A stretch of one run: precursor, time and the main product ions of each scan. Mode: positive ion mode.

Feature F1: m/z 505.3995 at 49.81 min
[487.4363, 100]
[488.4906, 26]
[447.3907, 15]
[427.2897, 6]
[281.1106, 6]
[499.5113, 6]
[293.2258, 5]
[333.2932, 5]
[325.4004, 5]
[351.2908, 5]
[237.1997, 4]
[267.3334, 4]
[459.5440, 4]
[282.0035, 4]

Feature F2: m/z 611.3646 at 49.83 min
[500.2436, 100]
[444.1808, 36]
[499.2402, 28]
[443.1776, 16]
[556.3057, 5]
[388.1182, 4]
[387.1143, 3]
[357.0679, 2]

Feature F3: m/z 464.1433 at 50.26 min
[343.0158, 100]
[361.0257, 77]
[431.0879, 34]
[149.0455, 24]
[341.0192, 14]
[342.0164, 13]
[359.0319, 10]
[360.0284, 9]
[151.0414, 6]
[94.8614, 5]

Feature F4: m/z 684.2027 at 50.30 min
[341.0179, 100]
[359.0288, 71]
[355.0704, 65]
[221.0845, 42]
[429.0887, 40]
[225.0432, 26]
[149.0449, 25]
[281.0514, 17]
[400.9848, 16]
[285.0099, 16]
[239.0952, 12]
[299.0620, 12]
[207.0327, 9]
[266.9995, 8]

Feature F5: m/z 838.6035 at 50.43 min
[653.5811, 100]
[652.5994, 17]
[627.6339, 15]
[651.5642, 10]
[697.6467, 8]
[780.6914, 4]

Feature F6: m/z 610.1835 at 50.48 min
[355.0703, 100]
[221.0845, 36]
[285.0099, 28]
[281.0514, 24]
[400.9849, 18]
[149.0450, 17]
[299.0621, 17]
[266.9992, 15]
[239.0952, 11]
[415.0373, 10]
[418.9953, 6]
[147.0658, 5]
[344.9770, 5]
[326.9667, 3]

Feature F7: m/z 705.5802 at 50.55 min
[184.0735, 100]
[185.0770, 25]
[186.0778, 10]
[124.9998, 3]

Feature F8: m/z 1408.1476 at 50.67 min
[704.6290, 100]
[703.6843, 91]
[887.6984, 75]
[886.7383, 60]
[705.5989, 16]
[888.6777, 15]
[718.6683, 4]
[717.6275, 4]
[686.6525, 3]
[685.6317, 3]

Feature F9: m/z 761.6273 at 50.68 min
[183.9596, 100]
[184.9662, 21]
[506.0845, 16]
[576.6748, 10]
[702.5206, 10]
[505.2953, 10]
[703.5791, 8]
[743.8066, 8]
[663.6002, 7]
[282.2645, 6]
[281.0683, 6]
[431.2138, 5]
[283.0781, 5]
[504.2498, 4]

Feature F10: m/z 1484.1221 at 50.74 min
[964.6377, 100]
[963.6493, 90]
[780.5707, 82]
[781.5972, 78]
[703.5851, 53]
[704.6445, 45]
[794.6316, 8]
[795.6980, 8]
[965.3635, 3]
[717.6458, 2]
[1425.1642, 2]
[686.6624, 2]

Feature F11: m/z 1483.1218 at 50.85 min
[963.5879, 100]
[780.5974, 75]
[703.6066, 53]
[794.6738, 11]
[779.7826, 4]
[717.5937, 3]
[883.6655, 3]

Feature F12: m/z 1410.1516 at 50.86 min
[704.6835, 100]
[705.6570, 99]
[888.7290, 88]
[889.7025, 67]
[887.7100, 57]
[706.6477, 54]
[703.6622, 43]
[886.7150, 15]
[707.7468, 9]
[890.7401, 9]
[718.7474, 5]
[686.7258, 4]
[719.7284, 3]
[687.7270, 3]

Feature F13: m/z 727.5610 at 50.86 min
[544.4969, 100]
[543.4946, 34]
[668.4900, 33]
[146.9818, 19]
[542.4905, 14]
[667.4854, 6]
[504.5049, 3]
[522.5157, 3]

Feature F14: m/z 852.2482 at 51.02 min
[817.1487, 100]
[355.1019, 29]
[357.0740, 20]
[652.7025, 16]
[356.1013, 14]
[505.1394, 12]
[653.7299, 12]
[447.2551, 10]
[371.1175, 10]
[429.1053, 9]
[445.1750, 8]
[281.0973, 8]
[431.1143, 8]
[372.2131, 8]

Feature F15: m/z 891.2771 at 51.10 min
[631.7069, 100]
[630.7509, 82]
[872.9726, 48]
[680.6528, 21]
[629.7031, 18]
[858.7369, 18]
[845.2786, 18]
[589.4156, 17]
[873.8207, 16]
[832.7955, 15]
[605.5495, 15]
[831.7778, 14]
[831.0078, 13]
[804.6866, 13]

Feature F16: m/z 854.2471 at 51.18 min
[184.0730, 100]
[357.0657, 24]
[572.6913, 16]
[548.4202, 13]
[762.7741, 13]
[465.4210, 13]
[442.2902, 13]
[173.2200, 12]
[490.0391, 12]
[222.9622, 12]
[567.9427, 12]
[765.9822, 12]
[259.9649, 11]
[310.1172, 11]

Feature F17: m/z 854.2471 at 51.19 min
[819.1492, 100]
[357.0541, 29]
[355.1059, 16]
[795.6608, 16]
[447.2144, 15]
[358.0601, 14]
[431.1305, 13]
[356.1701, 13]
[818.1942, 11]
[505.1854, 10]
[817.3079, 9]
[359.0717, 9]
[803.0113, 8]
[655.6547, 7]

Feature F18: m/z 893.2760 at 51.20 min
[875.7265, 100]
[874.7855, 95]
[769.8659, 60]
[772.6452, 55]
[707.6662, 51]
[773.5242, 43]
[536.6017, 41]
[781.5375, 41]
[651.6212, 39]
[792.7357, 38]
[549.7842, 36]
[730.4623, 36]
[833.7096, 35]
[834.5703, 34]

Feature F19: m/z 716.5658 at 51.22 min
[698.5609, 100]
[183.9790, 100]
[716.5726, 25]
[699.5700, 22]
[575.6163, 21]
[536.6115, 20]
[185.0581, 9]
[554.6237, 6]
[657.6464, 5]
[397.4199, 5]
[658.6345, 4]
[349.3317, 3]
[640.6093, 3]
[565.6021, 2]

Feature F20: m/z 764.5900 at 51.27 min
[184.0733, 100]
[623.5033, 17]
[337.2737, 12]
[666.4598, 8]
[203.1793, 4]
[95.0851, 2]
[133.1011, 2]
[125.0000, 2]
[579.5254, 2]
[119.0855, 2]

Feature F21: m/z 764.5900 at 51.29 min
[623.5736, 100]
[706.6033, 63]
[579.6097, 24]
[183.9886, 10]
[666.5311, 8]
[578.6385, 4]
[577.5962, 3]

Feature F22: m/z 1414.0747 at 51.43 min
[707.6171, 100]
[706.6933, 97]
[708.5791, 17]
[721.6336, 16]
[720.6511, 13]
[890.7057, 7]
[889.6909, 5]
[1354.1329, 4]
[722.6284, 2]

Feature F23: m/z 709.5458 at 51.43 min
[184.0732, 100]
[185.0768, 34]
[186.0776, 31]
[124.9998, 6]
[187.0810, 4]

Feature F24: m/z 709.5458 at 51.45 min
[184.0311, 100]
[185.0139, 37]
[186.0021, 21]
[187.0313, 3]

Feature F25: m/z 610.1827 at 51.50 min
[355.0700, 100]
[221.0843, 31]
[285.0097, 21]
[281.0511, 21]
[400.9844, 15]
[149.0448, 14]
[299.0616, 13]
[266.9989, 11]
[415.0368, 10]
[239.0950, 10]
[418.9951, 5]
[147.0658, 3]
[344.9763, 3]
[326.9652, 3]

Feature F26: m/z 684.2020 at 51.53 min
[341.0178, 100]
[359.0287, 73]
[355.0702, 67]
[221.0845, 45]
[429.0887, 40]
[149.0449, 27]
[225.0431, 26]
[281.0513, 18]
[285.0098, 18]
[400.9850, 16]
[239.0952, 14]
[299.0616, 14]
[207.0325, 10]
[266.9990, 9]

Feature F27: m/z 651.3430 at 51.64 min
[634.3538, 100]
[295.2767, 91]
[321.9828, 45]
[633.5246, 27]
[277.2997, 9]
[341.3276, 7]
[632.1347, 2]

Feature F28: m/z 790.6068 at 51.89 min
[732.6002, 100]
[605.5930, 55]
[183.9603, 23]
[649.5559, 22]
[692.4715, 8]
[604.6453, 7]
[731.6528, 7]
[603.5759, 6]
[772.6316, 5]
[591.6402, 3]
[730.5703, 3]
[733.2847, 2]

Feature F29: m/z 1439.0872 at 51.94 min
[732.6502, 100]
[706.6501, 90]
[733.6112, 33]
[707.6198, 27]
[746.6655, 14]
[720.6273, 13]
[915.6821, 6]
[889.6573, 5]
[721.6532, 4]
[747.7074, 4]
[1379.0930, 4]
[1380.0785, 4]
[916.6661, 2]

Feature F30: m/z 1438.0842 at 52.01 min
[732.6578, 100]
[706.6301, 89]
[746.6944, 14]
[720.6677, 13]
[915.6925, 8]
[889.6849, 6]
[1379.0891, 5]

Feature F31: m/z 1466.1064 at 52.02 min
[184.0735, 100]
[124.9993, 11]
[185.0770, 11]
[956.5798, 5]
[98.9837, 4]
[178.8147, 4]
[1165.4850, 4]
[1071.6268, 4]
[553.4963, 4]
[223.0738, 4]
[481.7466, 4]
[681.8139, 4]
[446.2346, 4]
[144.1755, 4]

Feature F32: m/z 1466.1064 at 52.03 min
[733.5955, 100]
[732.5881, 80]
[734.6066, 27]
[747.6508, 14]
[746.6286, 13]
[916.6759, 7]
[748.6012, 5]
[1407.1057, 4]
[915.6245, 4]
[917.6635, 3]
[1405.9873, 3]

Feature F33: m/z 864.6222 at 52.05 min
[540.5473, 100]
[806.5941, 20]
[702.5653, 14]
[679.6949, 10]
[522.5295, 9]
[653.5927, 7]
[846.5827, 2]

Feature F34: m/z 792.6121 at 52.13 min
[184.0733, 100]
[609.4855, 26]
[733.4781, 16]
[146.9818, 15]
[651.5266, 5]
[185.0769, 5]
[694.4672, 5]
[587.5036, 5]
[607.5573, 4]
[186.0779, 2]

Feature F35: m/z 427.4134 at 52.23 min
[335.3458, 100]
[111.0392, 72]
[125.0685, 59]
[97.0571, 53]
[353.3269, 49]
[269.1851, 48]
[409.3726, 41]
[139.0300, 36]
[153.0601, 34]
[337.4104, 26]
[167.1157, 26]
[195.2012, 26]
[315.2500, 25]
[181.1974, 25]

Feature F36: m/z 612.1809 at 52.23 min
[357.0676, 100]
[355.0701, 60]
[356.0705, 40]
[221.0844, 26]
[281.0512, 14]
[149.0448, 12]
[417.0349, 12]
[402.9822, 12]
[283.0486, 11]
[223.0808, 11]
[285.0100, 11]
[299.0618, 10]
[239.0953, 8]
[287.0063, 7]

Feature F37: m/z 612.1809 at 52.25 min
[357.1223, 100]
[355.1216, 53]
[356.1165, 36]
[595.1097, 9]
[579.2072, 8]
[373.1194, 6]
[283.0904, 5]
[325.3917, 5]
[221.1076, 4]
[281.0939, 4]
[371.2737, 3]
[223.0768, 2]

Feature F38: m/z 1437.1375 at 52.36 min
[732.5920, 100]
[915.6250, 97]
[705.6562, 59]
[746.6356, 9]
[704.8586, 4]
[719.6437, 4]
[916.6777, 3]
[733.6127, 2]

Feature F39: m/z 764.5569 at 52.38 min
[183.9919, 100]
[623.5850, 25]
[524.3745, 11]
[706.6185, 4]
[579.5980, 4]
[283.2814, 3]
[480.3701, 2]
[227.1411, 2]

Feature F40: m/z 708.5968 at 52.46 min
[184.0734, 100]
[185.0770, 31]
[186.0778, 20]
[124.9997, 2]

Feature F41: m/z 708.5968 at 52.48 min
[183.9762, 100]
[184.9762, 34]
[185.9819, 19]
[690.6331, 4]
[187.0655, 2]

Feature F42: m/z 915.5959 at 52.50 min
[184.0733, 100]
[371.2940, 16]
[341.3047, 12]
[655.5653, 11]
[315.2674, 10]
[104.1067, 5]
[297.2574, 5]
[732.5545, 4]
[389.3065, 2]
[217.1942, 2]
[331.2625, 2]

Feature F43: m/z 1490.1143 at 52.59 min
[758.6163, 100]
[732.5939, 93]
[759.6130, 61]
[733.5787, 52]
[772.7045, 15]
[746.6290, 12]
[1432.1515, 8]
[773.6559, 8]
[747.6387, 8]
[915.6237, 7]
[941.6802, 6]
[916.7422, 4]
[1431.0754, 3]
[942.6752, 3]

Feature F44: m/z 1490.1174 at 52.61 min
[758.6577, 100]
[732.6543, 87]
[772.6694, 14]
[746.6732, 13]
[941.7275, 6]
[915.6776, 5]
[1431.1854, 5]

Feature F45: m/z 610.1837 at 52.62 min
[355.0703, 100]
[221.0845, 44]
[285.0099, 39]
[281.0514, 28]
[149.0449, 23]
[400.9847, 22]
[266.9992, 21]
[299.0620, 19]
[239.0952, 13]
[415.0370, 9]
[147.0657, 7]
[418.9952, 7]
[344.9767, 6]
[326.9657, 5]

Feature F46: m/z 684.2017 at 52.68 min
[341.0178, 100]
[359.0287, 73]
[355.0702, 64]
[221.0845, 45]
[264.2686, 43]
[429.0886, 41]
[265.2720, 40]
[149.0450, 26]
[225.0431, 26]
[285.0097, 18]
[281.0512, 17]
[400.9846, 16]
[239.0950, 13]
[299.0619, 12]

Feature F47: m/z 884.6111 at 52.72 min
[824.6582, 100]
[866.6819, 27]
[825.5590, 25]
[661.4812, 22]
[690.4292, 19]
[699.6884, 16]
[183.9854, 16]
[476.4174, 15]
[602.4591, 15]
[810.3654, 13]
[849.8904, 13]
[626.3973, 13]
[504.5028, 12]
[599.5655, 11]

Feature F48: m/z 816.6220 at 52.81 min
[631.6506, 100]
[758.7628, 31]
[184.0192, 30]
[605.7452, 29]
[630.7145, 12]
[629.7294, 12]
[718.6597, 11]
[757.6710, 9]
[675.6319, 8]
[799.8335, 5]
[798.8436, 5]
[617.7533, 4]
[633.6117, 3]
[756.9329, 3]

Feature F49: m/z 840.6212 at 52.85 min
[655.7046, 100]
[782.6863, 66]
[654.6456, 14]
[653.6945, 11]
[699.7467, 7]
[629.7322, 6]
[781.6963, 5]
[822.7995, 4]
[641.7148, 4]

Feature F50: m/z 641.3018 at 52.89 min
[624.2020, 100]
[267.1936, 65]
[339.9937, 28]
[622.4875, 3]
[249.2267, 3]

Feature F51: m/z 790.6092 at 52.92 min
[732.6033, 100]
[183.9689, 78]
[605.6322, 54]
[591.5936, 26]
[649.5554, 17]
[692.4979, 10]
[730.5872, 10]
[524.3725, 8]
[731.6271, 6]
[604.6266, 5]
[309.2522, 3]
[772.6639, 3]
[603.5914, 2]

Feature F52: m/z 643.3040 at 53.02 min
[626.3782, 100]
[267.2080, 36]
[625.6716, 28]
[342.1082, 20]
[269.2730, 16]
[268.3069, 13]
[340.1011, 7]
[341.2119, 6]
[623.9415, 5]
[285.2164, 3]
[211.1863, 2]

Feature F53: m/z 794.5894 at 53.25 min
[183.9921, 100]
[653.6035, 55]
[735.4782, 13]
[651.6425, 13]
[607.6893, 12]
[185.0078, 12]
[652.6813, 11]
[609.6390, 10]
[776.5045, 10]
[611.5297, 8]
[614.7939, 6]
[751.5907, 6]
[671.6284, 6]
[403.3254, 5]

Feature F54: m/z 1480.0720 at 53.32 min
[760.5920, 100]
[721.6146, 85]
[759.8705, 72]
[722.6071, 71]
[758.7422, 69]
[761.5697, 50]
[774.4841, 30]
[720.6857, 30]
[723.6235, 25]
[734.5592, 20]
[772.6927, 15]
[1422.3510, 12]
[747.7341, 9]
[735.6495, 9]

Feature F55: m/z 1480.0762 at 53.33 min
[759.7139, 100]
[721.6907, 98]
[720.6619, 71]
[758.7251, 66]
[760.7737, 63]
[722.6914, 42]
[735.8947, 22]
[773.8063, 15]
[774.8606, 12]
[772.5501, 10]
[734.7985, 9]
[1421.2476, 9]
[943.7655, 8]
[736.8582, 7]

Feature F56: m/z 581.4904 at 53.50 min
[279.2251, 100]
[469.3859, 53]
[563.6094, 44]
[525.3480, 17]
[267.2500, 15]
[564.5991, 14]
[283.2562, 13]
[185.0012, 12]
[507.5676, 10]
[489.5472, 9]
[526.3071, 9]
[219.1412, 8]
[199.2295, 8]
[562.6575, 8]

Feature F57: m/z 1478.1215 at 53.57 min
[758.6676, 100]
[720.6301, 95]
[734.6627, 13]
[772.6938, 12]
[1419.0953, 7]
[941.7019, 6]
[903.7566, 5]
[759.3674, 3]
[746.7372, 3]
[732.6444, 3]

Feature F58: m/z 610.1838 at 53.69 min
[355.0700, 100]
[221.0844, 32]
[285.0097, 21]
[281.0511, 19]
[400.9843, 15]
[149.0448, 14]
[299.0618, 13]
[415.0368, 11]
[266.9990, 11]
[239.0950, 9]
[147.0657, 5]
[418.9949, 4]
[344.9763, 4]
[326.9655, 3]

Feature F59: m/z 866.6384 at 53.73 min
[809.6484, 100]
[682.6956, 63]
[808.6888, 29]
[656.6870, 28]
[849.7592, 21]
[807.8655, 13]
[681.7593, 9]
[668.7693, 9]
[585.4534, 7]
[791.7751, 7]
[766.5705, 6]
[684.6015, 6]
[782.6584, 6]
[588.2236, 5]

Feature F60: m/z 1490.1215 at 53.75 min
[758.6373, 100]
[732.6193, 94]
[772.6345, 14]
[746.6857, 12]
[784.5967, 11]
[1431.1372, 7]
[915.7955, 5]
[706.6840, 5]
[941.8071, 5]
[759.2888, 2]

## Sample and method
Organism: Homo sapiens
Instrument: LTQ Orbitrap Velos
Time: 3 hours
Material: Calu-3 2B4 cells
Method: lipidomics, positive mode
Treatment: mock infection
Title: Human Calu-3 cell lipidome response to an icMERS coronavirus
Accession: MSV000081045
